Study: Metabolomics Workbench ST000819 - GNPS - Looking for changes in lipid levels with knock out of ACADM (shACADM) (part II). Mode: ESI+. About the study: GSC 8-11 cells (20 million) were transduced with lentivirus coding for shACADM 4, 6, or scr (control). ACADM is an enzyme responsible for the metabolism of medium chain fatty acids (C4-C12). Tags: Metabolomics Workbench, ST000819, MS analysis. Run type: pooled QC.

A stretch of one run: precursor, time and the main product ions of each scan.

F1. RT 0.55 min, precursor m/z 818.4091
105.0706 15
119.0862 103
135.0809 29
267.1225 23
281.1389 64
295.1177 16
387.1804 297
397.2009 17
404.2065 181
415.2113 999
432.2376 489
818.4078 249

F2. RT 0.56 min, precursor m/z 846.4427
119.0863 143
135.0815 63
147.0661 12
277.1074 10
281.1390 151
295.1184 52
397.2021 54
413.8878 16
415.2105 999
432.2369 588
846.4384 191

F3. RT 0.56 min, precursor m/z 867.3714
451.7227 30
453.1659 999
454.0560 32
454.2501 14
454.3945 42
454.7259 15
454.8823 171
867.3669 131

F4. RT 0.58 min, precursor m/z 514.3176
83.0876 13
100.1136 156
119.0867 86
135.0819 16
281.1350 16
295.1191 7
415.2120 137
454.1652 37
514.3146 999

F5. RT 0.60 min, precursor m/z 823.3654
409.1611 259
437.1929 999
453.1671 73
823.3638 389

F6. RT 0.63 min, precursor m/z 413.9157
88.1124 324
118.0778 204
119.0822 410
120.0880 378
133.0633 434
149.0620 344
150.0671 307
151.0777 226
267.1198 307
280.1299 315
285.1340 106
397.0711 999
397.2507 250
399.1870 877

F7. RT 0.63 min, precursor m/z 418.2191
91.0595 14
119.0517 14
119.0857 447
120.0899 399
121.0927 124
122.0945 17
133.0685 22
135.0817 29
136.0843 23
233.1203 15
267.1217 24
283.1403 18
284.1488 15
289.0889 35
345.1459 60
401.1791 35
401.2061 35
418.2212 999

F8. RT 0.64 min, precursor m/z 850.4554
119.0866 153
120.0880 97
135.0803 35
282.1389 43
283.1411 46
415.2104 333
416.2139 793
417.2183 999
418.2205 707
419.2253 294
432.2383 165
433.2424 360
434.2433 489
435.2483 424
436.2482 187
437.1897 63
453.1718 36
850.4507 826

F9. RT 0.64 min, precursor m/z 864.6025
119.0875 113
135.0807 109
297.1355 106
415.2105 999
416.2118 662
417.2055 118
417.2179 276
431.2050 201
432.2018 199
432.2361 419
433.2320 370
434.2455 206
437.1903 121
450.1675 332
450.2396 325
453.1686 341
454.1625 199
864.6021 214

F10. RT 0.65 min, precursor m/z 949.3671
437.1916 21
451.7162 12
453.1677 999
475.1460 52
535.1670 278
535.2459 12
535.2762 11
851.3704 17
867.3718 56
889.3510 87
949.3678 285

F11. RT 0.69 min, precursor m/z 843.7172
415.1992 90
426.1357 54
428.1613 42
428.2098 42
429.1526 53
429.1987 70
429.2166 65
429.2548 127
429.2984 46
453.1651 999
454.1661 109
455.1720 194
456.1714 228
457.1674 177
473.2606 65
474.2652 46
475.2755 45
658.5912 111

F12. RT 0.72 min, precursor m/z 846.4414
119.0867 126
135.0818 52
281.1399 131
295.1195 41
397.2029 44
413.8893 13
415.2116 999
432.2381 466
846.4407 157
